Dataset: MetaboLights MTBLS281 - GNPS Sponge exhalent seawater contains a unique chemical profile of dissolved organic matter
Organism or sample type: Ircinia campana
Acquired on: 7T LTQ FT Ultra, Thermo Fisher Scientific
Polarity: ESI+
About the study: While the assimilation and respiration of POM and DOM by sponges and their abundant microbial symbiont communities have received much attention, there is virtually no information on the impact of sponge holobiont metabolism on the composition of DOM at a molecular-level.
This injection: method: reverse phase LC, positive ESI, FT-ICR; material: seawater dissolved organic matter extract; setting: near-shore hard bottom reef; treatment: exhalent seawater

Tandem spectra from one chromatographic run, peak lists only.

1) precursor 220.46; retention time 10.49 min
204.2418 6.8; 202.9966 100.0; 202.1003 71.3; 193.1514 6.1; 192.1065 17.6; 190.2013 4.0; 179.0867 10.4; 178.0533 15.0; 177.1035 13.0; 176.0025 6.5; 174.9632 13.7; 174.0689 11.0; 170.0469 3.4; 162.9865 4.8; 161.9621 3.7; 161.1016 7.0; 160.0123 18.1; 159.1110 4.8; 156.0592 4.2; 150.1563 6.7; 136.1303 3.6; 101.8970 5.2

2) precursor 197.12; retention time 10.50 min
180.1370 1.5; 179.0170 100.0; 178.1484 1.7; 169.0726 2.3; 161.0363 12.5; 154.9468 3.7; 152.9383 1.2; 151.9543 1.2; 151.0964 3.0; 137.0698 1.6; 135.0049 58.9; 132.9430 3.7; 106.9238 4.6

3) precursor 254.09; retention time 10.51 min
236.9683 3.7; 236.0006 100.0; 235.1551 6.6; 226.1392 2.8; 222.0938 2.0; 209.9984 1.4; 209.0716 2.8; 208.0270 7.3; 207.1400 1.3; 194.0050 6.1; 186.2133 2.2; 179.9617 21.5; 176.1066 1.4; 169.9531 1.9; 166.0413 1.4; 162.0035 6.5; 158.0208 19.1; 148.1485 8.7; 130.0784 6.7; 114.9171 11.3; 101.9852 4.0; 87.9097 5.0

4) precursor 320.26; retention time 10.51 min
303.1116 15.1; 302.0834 100.0; 293.2063 3.9; 292.2019 5.1; 284.1110 8.6; 277.0100 4.2; 276.2622 16.9; 275.0802 4.0; 274.1776 12.9; 260.0936 3.5; 258.1380 6.6; 234.1545 3.2; 215.2523 4.0; 192.2159 8.2; 189.0705 6.2; 148.9978 3.6; 124.0781 5.4; 122.9600 3.7; 121.0631 8.8; 118.9605 4.3; 112.1446 5.4; 107.0664 3.8

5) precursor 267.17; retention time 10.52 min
250.2251 9.0; 249.0967 100.0; 239.0345 6.6; 238.0514 4.3; 235.0706 5.5; 231.1720 8.1; 223.1664 6.4; 221.8770 1.8; 221.0965 16.2; 220.0778 2.1; 211.2041 1.9; 207.1830 3.9; 206.1998 3.5; 205.1694 3.1; 191.0084 2.3; 189.2431 2.4; 184.0453 1.9; 183.0615 3.3; 166.0967 2.8; 165.1085 2.5; 151.0551 1.8; 126.9909 49.2

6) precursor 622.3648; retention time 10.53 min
613.6109 5.6; 605.1476 100.0; 604.1859 49.0; 603.4462 2.1; 591.7293 2.1; 590.1734 3.3; 587.1040 17.4; 586.0502 7.6; 579.4114 4.5; 578.2166 6.4; 575.9118 2.4; 568.3821 2.3; 560.1647 4.8; 558.9861 3.4; 517.2922 2.2; 499.1334 3.0; 483.0843 2.1; 411.0787 3.0; 366.9738 4.0; 322.9738 2.7; 278.8366 4.0; 234.9800 3.9

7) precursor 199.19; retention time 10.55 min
182.0663 4.2; 181.0227 100.0; 172.0822 3.0; 171.0025 13.8; 167.0470 9.3; 163.1114 13.8; 157.8930 36.8; 157.1352 8.9; 153.1246 10.8; 143.0054 3.0; 140.9488 4.2; 139.9434 3.2; 138.9766 11.6; 129.1713 7.2; 125.0211 3.5; 122.0180 3.5; 121.0226 3.1; 111.9715 4.8; 110.9332 4.0; 97.9557 7.8; 97.0623 3.7; 82.9317 5.6

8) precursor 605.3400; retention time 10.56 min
596.3144 3.9; 588.2705 22.9; 587.3074 100.0; 586.4805 16.8; 583.8023 5.4; 574.6873 3.5; 573.1745 5.2; 570.2261 8.6; 569.3649 16.5; 568.7598 4.9; 563.1981 3.8; 562.2468 3.5; 561.2681 13.9; 560.1408 8.5; 559.0000 6.4; 543.0861 5.6; 542.2992 6.6; 541.0544 7.0; 503.4987 3.7; 441.4195 4.0; 427.2016 3.5; 373.1710 4.2

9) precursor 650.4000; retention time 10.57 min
641.2508 8.1; 640.5524 4.5; 633.1650 34.0; 632.1800 100.0; 628.6790 3.4; 622.2703 4.0; 621.6284 2.7; 618.2128 5.6; 615.1335 9.9; 614.2068 15.6; 606.2167 21.4; 605.1426 24.3; 603.8908 4.4; 601.1921 2.8; 596.5775 3.2; 591.2486 3.1; 588.2491 8.5; 587.2403 4.0; 581.8181 2.7; 562.1697 5.0; 493.5543 2.7; 406.2989 4.4

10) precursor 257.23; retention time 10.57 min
240.1763 100.0; 239.0357 13.6; 229.1001 2.0; 225.0594 1.1; 220.9903 1.3; 215.0459 6.2; 214.0379 3.3; 212.9935 1.2; 212.0297 1.7; 211.0088 1.9; 198.1155 14.2; 197.1916 18.5; 186.0527 1.3; 115.0009 4.4; 113.9793 2.9

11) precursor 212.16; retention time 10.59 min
203.7971 2.6; 195.0023 20.9; 194.0043 100.0; 185.8895 2.0; 184.1025 15.3; 180.0250 4.2; 176.8824 3.5; 175.9805 9.6; 169.9915 15.4; 169.1027 8.9; 166.9743 85.6; 166.1143 16.1; 158.1241 3.0; 153.0214 3.6; 151.8901 6.5; 151.0585 2.7; 140.9960 2.9; 136.0155 2.4; 128.0201 2.9; 126.0869 3.3; 94.8964 2.3; 84.0635 5.5

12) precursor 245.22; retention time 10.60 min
231.1138 1.6; 228.1410 100.0; 226.9849 61.7; 217.0975 11.9; 216.2169 3.1; 214.8079 1.7; 202.9931 7.1; 202.1535 4.7; 200.1072 1.8; 199.0070 10.3; 186.9803 4.8; 185.0993 5.3; 182.9421 1.9; 180.9934 2.4; 173.9537 1.7; 169.0556 7.3; 167.0706 1.8; 160.0698 31.6; 159.1594 1.6; 155.9577 1.8; 140.1404 1.7; 128.0530 6.9

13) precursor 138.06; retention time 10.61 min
121.0734 27.7; 119.9320 70.5; 111.1272 10.2; 109.9514 50.5; 96.9744 62.8; 95.9715 100.0; 82.9633 7.6; 82.0833 1.1; 68.9334 10.8

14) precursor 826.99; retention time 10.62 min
817.1749 8.1; 810.1632 20.4; 809.1971 55.6; 808.2355 100.0; 800.3412 12.3; 799.3191 11.5; 791.2683 25.4; 790.1130 9.5; 783.8307 6.2; 783.2496 24.9; 782.2859 23.2; 777.2891 8.4; 766.4779 9.6; 764.1657 18.2; 757.6732 9.3; 753.2045 7.0; 746.1855 7.7; 671.1779 8.0; 666.1480 6.2; 641.5815 6.9; 594.3720 8.7; 579.2272 6.4

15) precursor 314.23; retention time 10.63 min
314.2257 52.7; 297.0461 40.2; 296.1041 100.0; 286.1649 15.9; 285.2362 3.8; 282.1025 16.2; 281.2252 3.3; 279.1303 4.8; 278.0039 4.7; 272.9780 4.4; 272.0039 7.4; 270.0751 19.0; 269.0754 15.1; 268.1618 9.9; 260.1539 3.9; 256.0428 3.9; 255.1461 3.8; 254.1011 11.3; 251.0314 55.1; 250.0818 3.4; 241.2204 3.9; 197.9213 3.0

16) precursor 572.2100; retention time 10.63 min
563.6959 5.1; 562.9576 17.6; 562.1010 9.8; 555.1577 31.7; 554.1735 100.0; 553.2654 32.0; 544.1454 3.3; 541.7514 3.8; 539.3171 4.9; 536.0634 11.0; 528.0370 5.2; 527.3006 13.2; 518.2752 4.9; 510.2378 3.7; 508.1889 4.1; 499.1407 5.9; 498.0116 5.4; 493.2636 4.3; 474.3848 3.0; 442.9861 3.1; 416.3616 3.6; 318.1882 3.4

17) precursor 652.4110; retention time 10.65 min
644.9694 1.6; 644.0139 5.0; 636.7859 1.7; 636.1281 92.3; 635.1495 100.0; 621.1740 1.7; 618.1218 2.0; 617.1301 7.7; 610.0726 1.2; 609.2479 3.7; 607.0003 2.4; 592.3369 3.8; 591.3353 4.7; 590.7930 1.8; 548.4116 1.5; 547.0479 2.0; 486.2809 1.3; 441.2300 1.4; 309.2204 1.4; 267.0512 1.3; 264.8957 1.5; 220.8773 1.5

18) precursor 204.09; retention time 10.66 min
189.0458 2.4; 186.9714 8.6; 186.0059 100.0; 176.0869 8.5; 172.0399 3.5; 167.9670 21.5; 162.1117 9.2; 160.9624 1.7; 159.9983 17.6; 157.9857 2.8; 153.9919 1.0; 144.0896 7.0; 137.9435 7.8; 134.9899 1.1; 125.9327 51.2; 120.8891 1.3; 113.9113 1.2; 112.0345 1.2; 96.9277 1.2

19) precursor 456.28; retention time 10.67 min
446.5094 1.2; 439.0115 11.3; 438.1333 24.4; 437.2443 5.0; 421.0594 2.6; 420.1204 2.8; 413.1424 1.5; 412.1177 4.3; 411.0847 100.0; 409.7023 1.6; 396.0421 1.3; 394.2254 2.0; 393.1596 94.1; 349.2653 4.6; 322.8849 1.2; 305.1412 30.8; 283.0469 7.6; 261.0575 22.5; 217.0700 4.5; 195.0211 9.7; 173.0550 10.7; 155.0995 2.0

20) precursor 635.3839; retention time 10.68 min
618.2154 29.4; 617.1976 100.0; 600.2698 6.1; 599.3646 12.6; 592.1813 5.9; 591.1855 29.8; 590.0751 6.6; 589.0392 7.3; 555.1821 4.8; 547.3838 10.6; 535.2662 7.1; 529.1036 4.6; 503.1003 8.6; 459.2397 7.6; 415.4225 5.2; 397.2444 6.7; 371.1813 7.4; 353.0606 13.5; 309.2689 5.5; 265.0140 11.3; 222.9856 4.1; 221.0757 9.9

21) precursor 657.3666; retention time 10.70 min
647.9524 11.6; 640.2488 25.2; 639.2562 100.0; 638.5028 6.0; 622.1044 8.7; 621.3066 13.0; 614.1679 3.8; 613.3408 14.7; 612.6906 8.8; 608.3931 5.0; 597.4106 3.8; 594.8764 4.5; 594.1182 3.5; 583.4512 3.8; 573.1913 3.4; 559.2066 3.4; 538.6054 3.7

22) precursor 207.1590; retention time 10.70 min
192.2207 1.1; 190.0897 2.8; 188.9778 42.3; 179.0521 9.4; 176.0148 1.7; 175.1439 1.4; 171.1598 1.4; 165.0546 5.0; 164.1472 1.1; 163.1872 1.3; 162.1482 1.6; 161.0826 7.2; 151.0826 3.6; 149.1201 2.7; 147.0908 3.9; 143.0355 1.2; 137.1422 1.3; 135.0712 1.2; 133.0329 1.2; 130.9387 100.0; 121.1631 1.7; 72.9231 45.3

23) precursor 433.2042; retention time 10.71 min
416.1625 14.7; 415.0551 79.5; 414.1606 12.1; 400.8527 3.7; 397.0732 12.1; 389.1819 24.1; 388.2389 5.1; 387.1167 9.1; 373.9781 4.7; 373.2608 3.4; 371.2379 5.2; 347.2331 3.5; 345.1612 32.4; 330.1526 9.5; 306.1946 17.1; 305.1835 100.0; 302.1905 3.9; 301.1951 25.2; 287.1568 40.4; 257.1819 3.6; 250.2674 3.7; 199.2061 4.2

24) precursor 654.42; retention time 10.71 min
644.9253 8.1; 637.1288 75.2; 636.1999 100.0; 635.3332 2.6; 622.5764 2.0; 619.3086 3.0; 618.7029 3.7; 618.0027 8.4; 610.2903 8.6; 608.0832 3.8; 596.2446 3.8; 593.3875 3.4; 592.2682 4.1; 582.4459 3.6; 549.2604 2.4; 528.8392 2.2; 507.1659 1.9; 451.4165 2.2; 441.1453 1.9; 374.1813 2.3; 353.1811 2.8; 265.2668 1.9

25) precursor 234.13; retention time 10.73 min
217.0307 100.0; 216.0169 21.8; 206.1470 5.4; 192.0497 2.0; 190.1546 1.6; 189.1195 2.0; 188.1495 3.7; 174.1581 3.9

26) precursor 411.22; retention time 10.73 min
402.1133 7.4; 394.0475 13.5; 393.1151 100.0; 392.3756 3.2; 383.1758 3.2; 379.0114 3.9; 376.1524 4.3; 375.0401 10.5; 367.9956 2.9; 367.0782 11.0; 366.1163 4.2; 365.0867 4.0; 351.2205 2.6; 349.1416 7.5; 347.1341 4.9; 331.1474 2.3; 305.0719 42.9; 283.1351 6.8; 261.0845 86.3; 195.1093 10.9; 172.9732 5.5; 154.9956 2.9

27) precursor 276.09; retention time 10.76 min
261.1419 5.0; 259.1045 10.3; 258.1485 100.0; 257.1857 23.7; 248.1738 12.5; 244.1207 14.4; 240.2204 6.6; 234.1514 29.6; 233.1057 4.7; 232.2260 6.2; 231.0686 10.3; 230.0814 31.2; 218.2303 5.8; 216.1212 9.4; 208.1247 4.4; 204.1331 3.6; 190.1095 3.5; 189.0661 5.7; 183.9592 6.9; 176.2177 5.4; 174.1600 6.7; 172.0030 4.2

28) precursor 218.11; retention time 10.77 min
201.0288 2.1; 200.0644 69.6; 199.1000 27.9; 190.1254 3.3; 186.0339 7.0; 176.9569 4.0; 175.9542 8.2; 174.0564 71.5; 173.0250 42.4; 171.9898 3.6; 167.9999 10.8; 156.0161 100.0; 154.9498 94.5; 137.9849 2.9; 133.1606 1.9; 129.8794 3.8; 129.0399 3.8; 125.9067 6.5; 111.9302 7.2; 110.9095 15.5; 84.0498 5.0; 82.9582 6.6

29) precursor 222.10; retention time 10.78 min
204.9940 8.0; 204.0346 100.0; 203.0939 7.2; 194.1052 6.4; 190.1814 1.7; 180.0378 5.8; 178.1025 3.4; 177.0408 3.3; 176.0088 9.0; 164.1162 2.8; 162.9286 2.4; 161.9982 5.4; 161.0702 1.8; 157.9981 1.8; 147.9774 53.2; 144.0247 7.0; 130.0117 17.4; 115.9934 9.7; 101.9507 4.1; 97.8947 1.9; 87.9154 12.1; 83.0115 1.8

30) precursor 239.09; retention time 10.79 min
222.0898 8.4; 220.9596 100.0; 220.0871 8.7; 210.9412 11.3; 206.9416 4.3; 203.0990 11.3; 198.1789 3.2; 196.8824 12.2; 195.0400 5.2; 194.2079 5.3; 193.1767 12.7; 181.0090 3.7; 180.1198 3.1; 179.1920 10.9; 175.0948 5.3; 168.8711 4.9; 165.1047 3.7; 163.2131 7.2; 160.8968 3.1; 138.0452 3.0; 133.0573 6.2; 128.1548 3.6

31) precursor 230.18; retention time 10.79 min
221.7706 7.4; 215.2490 4.9; 212.9727 57.3; 211.9865 100.0; 209.9866 8.0; 203.0797 4.7; 202.0823 31.3; 201.0304 5.9; 198.0035 12.0; 188.9935 8.2; 187.9857 14.7; 187.0379 14.6; 186.0280 11.2; 184.9924 16.0; 184.1514 20.5; 173.9764 6.5; 172.0128 3.7; 170.8987 8.6; 167.9614 4.6; 166.0043 8.6; 159.8260 9.0; 156.0864 5.8

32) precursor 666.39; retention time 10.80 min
657.4322 2.1; 656.8698 2.1; 656.3310 2.9; 650.2247 2.6; 649.1990 100.0; 648.1526 57.9; 631.0664 14.6; 630.2906 9.9; 623.1960 2.4; 622.2935 12.1; 605.3007 5.7; 604.2715 2.4; 603.3207 3.9; 547.1666 2.0; 543.0803 3.1; 538.2195 2.5; 524.3481 3.6; 450.4364 2.0; 441.4132 2.0; 323.1136 2.9; 279.2084 3.1; 235.0732 3.2

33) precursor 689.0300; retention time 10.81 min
679.4001 11.1; 672.2214 9.7; 671.2114 100.0; 670.2534 92.0; 665.8044 8.2; 659.1959 7.6; 656.2823 7.2; 653.0244 23.3; 652.1511 14.8; 645.2078 29.7; 644.2596 22.5; 628.9221 5.6; 627.3419 9.5; 626.3539 14.1; 622.6964 7.3; 609.0598 7.5; 608.1872 6.5; 599.1354 6.6; 571.4028 6.3; 562.2061 6.1; 560.3683 19.7; 452.2752 5.6

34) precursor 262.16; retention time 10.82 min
253.1789 4.2; 247.0826 5.9; 245.1703 22.2; 244.0718 100.0; 243.1688 4.3; 235.1691 6.0; 234.1505 7.1; 232.0808 3.2; 231.1237 4.4; 226.9696 6.6; 226.0986 3.8; 220.0445 50.5; 219.0085 9.3; 218.0798 20.6; 217.0612 7.6; 216.1785 13.6; 206.1244 8.1; 204.0811 10.9; 202.9876 6.9; 202.1631 5.4; 185.0602 3.8; 174.1853 3.4

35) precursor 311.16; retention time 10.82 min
301.7808 1.1; 294.0768 2.7; 293.0340 29.1; 292.3000 1.6; 283.1697 2.0; 275.1376 2.7; 269.0860 100.0; 268.1196 28.3; 267.0848 2.9; 266.0154 2.5; 265.2416 3.5; 251.0433 2.0; 249.2542 1.2; 209.1524 2.6; 177.8258 2.0; 135.8967 3.3; 134.9518 7.3

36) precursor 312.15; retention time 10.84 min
295.0866 8.6; 294.0767 47.3; 284.1270 4.0; 280.2503 4.3; 276.9308 3.5; 276.1319 3.5; 271.2040 2.3; 270.1122 100.0; 269.0977 7.4; 268.1640 4.1; 267.0673 2.3; 266.1582 5.9; 256.1748 2.9; 252.1222 5.9; 244.1359 3.8; 239.9699 1.2; 231.1930 1.7; 210.1189 1.2; 199.0760 1.3; 188.1900 1.4; 178.9665 2.1; 136.8979 7.0

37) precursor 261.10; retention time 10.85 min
261.1016 11.6; 246.0862 3.1; 245.0052 2.0; 243.9744 7.0; 243.0934 60.8; 242.2011 9.7; 233.0238 11.8; 231.9750 5.7; 231.1500 2.2; 229.0845 2.9; 224.9670 5.6; 219.0260 100.0; 218.0488 13.1; 217.0135 5.7; 215.9886 4.5; 215.0334 12.2; 214.0292 3.3; 202.9545 2.2; 202.0824 2.2; 201.1096 2.7; 156.9638 4.8; 156.1498 15.1

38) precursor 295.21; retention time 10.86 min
277.9736 10.4; 277.0525 100.0; 276.3306 3.3; 267.1605 6.4; 263.1018 4.6; 259.1172 15.7; 253.1689 3.8; 251.1770 6.0; 250.2040 9.3; 249.1206 9.0; 239.1345 2.7; 237.0981 8.2; 235.1139 6.7; 231.1621 12.2; 219.0892 5.7; 217.1447 3.0; 207.2221 3.0; 181.1404 3.5; 179.1225 3.1; 175.1128 4.3; 161.1055 8.0; 102.9805 6.0

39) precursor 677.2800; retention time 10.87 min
668.5504 3.6; 667.9927 3.5; 660.0971 8.8; 659.1704 100.0; 658.3637 17.0; 657.8133 3.9; 645.2146 3.1; 641.1392 72.5; 640.1562 3.1; 638.7726 3.4; 633.1371 9.0; 628.3788 2.4; 615.1606 7.1; 613.2894 3.3; 590.5722 3.6; 577.3953 3.7; 571.4119 2.5; 568.8848 2.4; 554.0516 2.5; 412.1657 2.4; 408.3298 3.4; 349.2101 2.8

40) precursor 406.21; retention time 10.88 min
396.8224 4.7; 389.0855 21.4; 388.1833 100.0; 387.2694 8.9; 377.1197 6.4; 376.2819 34.9; 374.3030 6.0; 371.3967 3.8; 370.2419 13.3; 362.1549 12.4; 361.2632 4.0; 360.1639 10.0; 358.2296 3.7; 352.3695 6.1; 347.0262 7.5; 346.2394 3.9; 344.1786 4.6; 308.2517 12.0; 236.1862 3.7; 216.1635 5.5; 214.0973 3.6; 150.0397 4.3

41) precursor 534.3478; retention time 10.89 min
525.0553 6.0; 524.4572 3.3; 517.1072 100.0; 516.0759 74.4; 515.2831 3.5; 506.4521 3.9; 499.1885 4.7; 498.1920 11.5; 493.1312 2.8; 490.4587 12.6; 489.2219 7.3; 488.2733 10.1; 482.6681 3.0; 473.0332 2.6; 472.2028 3.5; 470.1598 4.1; 463.0757 2.9; 373.2047 2.6; 348.2859 2.6; 280.3111 3.5; 240.1473 2.5; 234.2425 2.9

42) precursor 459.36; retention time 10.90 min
450.7970 4.8; 450.0427 4.4; 442.1652 46.1; 441.0669 100.0; 440.4380 5.5; 432.2151 4.1; 428.0507 5.3; 427.2022 6.6; 424.1621 10.6; 422.9782 16.1; 416.1172 6.2; 415.2131 11.8; 414.1383 7.2; 413.1975 21.9; 405.0743 7.0; 400.0586 8.2; 399.1906 4.9; 398.1450 6.6; 397.1935 6.6; 396.2452 7.0; 369.3440 5.4; 319.2561 3.7

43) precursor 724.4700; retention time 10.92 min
715.5355 5.2; 714.8680 11.9; 707.0945 15.6; 706.2385 67.2; 702.0731 4.5; 696.3221 5.2; 687.9399 10.8; 680.3595 26.0; 679.2062 100.0; 678.5323 3.6; 677.9427 4.4; 661.2935 3.8; 652.4871 4.7; 644.2754 5.2; 636.0589 4.5; 635.3843 4.6; 626.2886 4.2; 591.0534 12.3; 441.5285 4.5; 371.2437 5.5; 353.1849 4.2; 309.1667 7.4

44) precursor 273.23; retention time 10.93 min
256.1297 8.8; 255.0627 21.8; 245.0655 3.9; 237.0486 1.7; 231.1360 1.9; 229.8797 1.3; 229.2858 1.7; 228.0954 1.5; 227.1096 5.5; 224.1687 4.9; 214.1551 100.0; 213.0945 1.1; 203.0694 1.3; 200.2199 1.2; 182.0989 25.0; 160.0185 8.2; 128.0441 3.7; 113.9591 57.0

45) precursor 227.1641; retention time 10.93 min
215.2348 1.5; 210.1845 3.3; 209.0486 100.0; 200.1187 2.7; 199.0579 4.8; 195.1112 2.1; 191.0776 10.5; 184.9763 2.5; 184.1335 2.6; 182.9798 2.5; 180.9808 4.1; 173.0681 1.9; 170.0637 1.4; 169.1541 3.4; 167.9374 6.2; 167.0529 8.6; 165.1628 2.5; 155.0221 2.9; 150.9731 2.0; 149.1370 3.1; 126.9877 47.6; 109.0089 9.0

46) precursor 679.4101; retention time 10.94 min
670.7214 5.8; 662.4467 22.6; 661.9205 7.2; 661.2266 100.0; 660.3889 9.1; 648.5875 5.8; 647.1974 5.2; 643.3550 23.3; 642.5844 8.2; 635.2797 23.5; 633.3558 6.1; 625.2982 5.9; 618.3140 4.5; 599.0967 7.1; 597.0539 5.6; 591.1542 5.0; 573.4811 4.2; 523.3561 4.4; 396.9720 4.3; 353.1852 8.5; 265.0721 5.5; 221.1038 4.5

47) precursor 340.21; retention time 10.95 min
323.0358 25.0; 322.1889 100.0; 318.3393 6.3; 312.0386 6.7; 305.1506 9.1; 304.0522 8.9; 297.0841 7.0; 296.1876 12.6; 295.1210 55.3; 294.1985 9.4; 279.9761 4.2; 276.1886 6.4; 265.1111 5.4; 262.1178 4.4; 243.0105 45.8; 221.0683 64.6; 199.0731 44.2; 176.9749 36.0; 176.1819 4.2; 155.0430 17.5; 146.0428 4.4; 132.9652 17.8

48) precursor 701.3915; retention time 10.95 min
692.3932 15.3; 691.6646 15.6; 684.1418 23.7; 683.1712 100.0; 678.5912 7.3; 674.3021 9.7; 669.6133 9.6; 666.0813 13.8; 665.1935 22.8; 658.2834 16.4; 657.3986 14.1; 656.2160 8.4; 639.3815 16.8; 638.7175 8.0; 622.1954 6.7; 590.9922 5.6; 568.8132 5.7; 513.2306 5.8; 414.2713 5.2; 341.1500 7.6

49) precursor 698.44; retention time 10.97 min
688.9326 7.4; 681.2557 100.0; 680.2113 90.1; 679.7096 10.0; 677.5346 2.9; 670.3608 4.6; 663.2242 9.9; 662.5974 7.4; 662.0131 6.4; 654.9852 7.9; 654.2554 12.0; 653.5164 4.6; 638.1967 3.4; 636.3972 9.1; 626.2970 4.4; 618.3684 5.0; 600.1724 4.9; 552.1288 5.3; 540.7892 3.0; 524.8698 3.1; 353.0692 3.4; 298.3436 2.8

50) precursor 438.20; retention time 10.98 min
429.3816 3.1; 421.1503 13.6; 420.1613 38.9; 419.2548 5.3; 410.2163 3.7; 409.2907 1.6; 406.0723 2.7; 403.1665 6.2; 402.0925 4.0; 394.1118 6.7; 392.3973 2.9; 384.1408 1.7; 378.1617 2.0; 377.1782 17.6; 376.2549 100.0; 375.1084 2.7; 358.0265 2.5; 341.2324 3.1; 340.2675 17.2; 260.2446 6.2; 259.3098 1.6; 242.2176 6.5

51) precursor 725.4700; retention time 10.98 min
715.9283 11.4; 711.4978 3.8; 710.8203 5.7; 708.0628 27.1; 707.1405 100.0; 704.3549 5.5; 698.7258 5.3; 693.3716 5.8; 690.1013 6.5; 689.1921 11.8; 682.2434 4.6; 681.3586 16.0; 680.1752 21.3; 679.4611 18.4; 645.3320 4.1; 636.3506 5.0; 598.1344 3.3; 553.4556 4.7; 505.3209 3.1; 501.2572 4.2; 415.2573 5.5; 348.1703 3.1

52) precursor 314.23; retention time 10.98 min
298.0096 3.4; 297.0703 52.3; 296.1381 100.0; 286.1500 16.5; 282.2933 6.2; 279.1127 8.8; 278.0396 7.5; 272.2696 2.5; 271.2130 7.8; 270.0974 19.2; 269.1016 16.4; 268.1077 30.4; 257.9559 4.8; 256.0068 5.0; 255.2770 2.9; 253.9911 4.1; 250.9519 34.8; 242.1573 4.3; 241.0995 2.6; 223.9088 12.4; 196.0527 6.1; 168.0108 5.0

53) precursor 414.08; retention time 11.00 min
404.8452 4.1; 397.0961 11.6; 396.1075 100.0; 395.0780 19.3; 385.2319 3.2; 382.0598 3.6; 379.0421 4.8; 378.0795 6.2; 377.0926 3.0; 370.2219 6.3; 369.1847 6.8; 368.1895 5.0; 353.9743 14.5; 353.1675 2.7; 336.0436 5.1; 325.2594 2.8; 286.1241 27.2; 268.1282 81.9; 240.1437 2.6; 226.0295 8.8; 208.1439 5.8; 186.0026 5.1

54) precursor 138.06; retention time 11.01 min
121.0903 5.0; 119.9259 42.7; 109.9127 36.7; 96.9031 40.7; 95.9449 100.0; 92.9633 1.4; 88.1219 1.4

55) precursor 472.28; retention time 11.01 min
455.0737 100.0; 454.1078 12.7; 453.1846 4.8; 437.1189 34.7; 436.1238 1.6; 428.3548 2.0; 427.1876 1.1; 412.1848 1.5; 349.2654 2.5; 327.1909 2.7; 305.2034 1.4; 173.0486 3.2

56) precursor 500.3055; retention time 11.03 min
491.8515 2.0; 483.0466 17.6; 482.1324 27.6; 472.2919 2.4; 468.1401 2.6; 465.0772 5.8; 464.2432 4.6; 456.2844 4.5; 455.1515 100.0; 454.2359 7.6; 447.1276 2.4; 437.7929 3.0; 437.1858 95.6; 393.1272 11.0; 349.0904 38.5; 327.2031 13.8; 305.2674 11.4; 261.0834 32.4; 239.1000 12.5; 217.1313 6.2; 172.9959 13.6; 155.0193 2.2

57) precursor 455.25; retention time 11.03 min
445.9384 4.6; 438.0092 13.4; 437.1618 100.0; 436.2624 59.7; 427.2093 2.1; 424.1237 2.0; 419.9856 3.7; 419.0739 6.9; 411.2374 3.1; 410.2265 3.1; 409.1995 4.4; 408.4074 2.0; 393.2831 4.0; 349.1931 38.5; 327.2681 4.7; 305.1052 7.8; 261.0381 17.1; 239.1264 8.3; 217.0272 2.6; 210.1868 2.9; 173.0403 4.8; 154.9414 3.1

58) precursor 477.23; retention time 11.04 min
468.5021 6.8; 467.8337 6.2; 460.1447 20.1; 459.1065 94.3; 458.1696 43.2; 442.2687 6.4; 441.1039 16.9; 440.0867 6.2; 433.1631 15.5; 432.2146 16.3; 431.1546 7.2; 417.1625 7.4; 415.2687 7.8; 390.1293 11.5; 389.2234 58.9; 350.1807 14.5; 349.1945 100.0; 345.1603 8.1; 332.1628 5.5; 331.2711 48.5; 261.1707 6.4; 243.1066 17.9

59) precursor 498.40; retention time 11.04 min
489.3816 7.3; 488.6792 3.9; 481.1132 58.7; 480.1276 100.0; 466.3159 6.1; 462.9641 17.6; 462.1742 16.0; 455.3034 3.7; 454.0966 16.4; 453.2169 39.4; 452.2002 9.6; 444.3718 5.3; 437.1112 5.8; 436.1669 5.3; 434.4028 2.9; 418.2514 4.2; 412.3723 4.0; 407.1759 2.7; 371.1656 6.0; 361.2415 2.8; 332.0494 3.7; 255.2366 2.6

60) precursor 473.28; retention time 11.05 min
456.1292 31.4; 455.1180 100.0; 454.3401 5.5; 438.1756 6.0; 437.2421 14.7; 429.1897 1.1; 428.3023 1.1; 427.0718 1.4; 349.1191 2.4; 327.1813 1.9; 261.2536 1.1; 173.0362 1.7

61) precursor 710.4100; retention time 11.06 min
693.0596 100.0; 692.1845 65.2; 688.4595 5.9; 682.1359 4.6; 675.1899 15.5; 674.1453 14.4; 667.5438 4.5; 666.8996 8.7; 666.1158 10.4; 664.0479 3.7; 657.0189 3.5; 656.3254 5.4; 649.3048 4.5; 648.2874 7.2; 647.1813 3.8; 629.9579 3.6; 582.4402 4.0; 459.3287 4.0; 410.8389 4.7; 323.0583 3.3; 279.1755 6.7; 207.1947 3.4

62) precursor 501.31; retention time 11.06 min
492.1121 3.7; 484.1356 18.1; 483.0862 50.6; 465.0113 8.7; 459.0364 2.9; 457.0516 3.6; 456.1295 100.0; 455.1717 28.0; 438.1714 26.4; 437.1991 8.9; 350.1300 27.2; 349.1285 20.4; 327.0746 5.3; 306.1355 17.7; 305.2278 17.7; 262.1497 12.4; 261.0720 16.2; 240.1577 4.1; 239.0362 9.8; 217.0587 3.6; 195.0829 8.6; 155.0061 3.7

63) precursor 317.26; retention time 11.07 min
300.1379 13.8; 299.0839 59.9; 289.0789 7.2; 287.1383 3.6; 285.0050 4.1; 281.0667 6.3; 275.0651 3.0; 274.0716 2.7; 273.2027 9.3; 272.2805 4.6; 271.1821 10.8; 258.1837 16.5; 257.1844 52.7; 253.2263 3.1; 251.0990 8.8; 225.2061 6.3; 160.0542 11.8; 157.9654 100.0; 156.0535 7.0; 130.1025 7.5; 128.0959 9.1; 115.9985 18.6
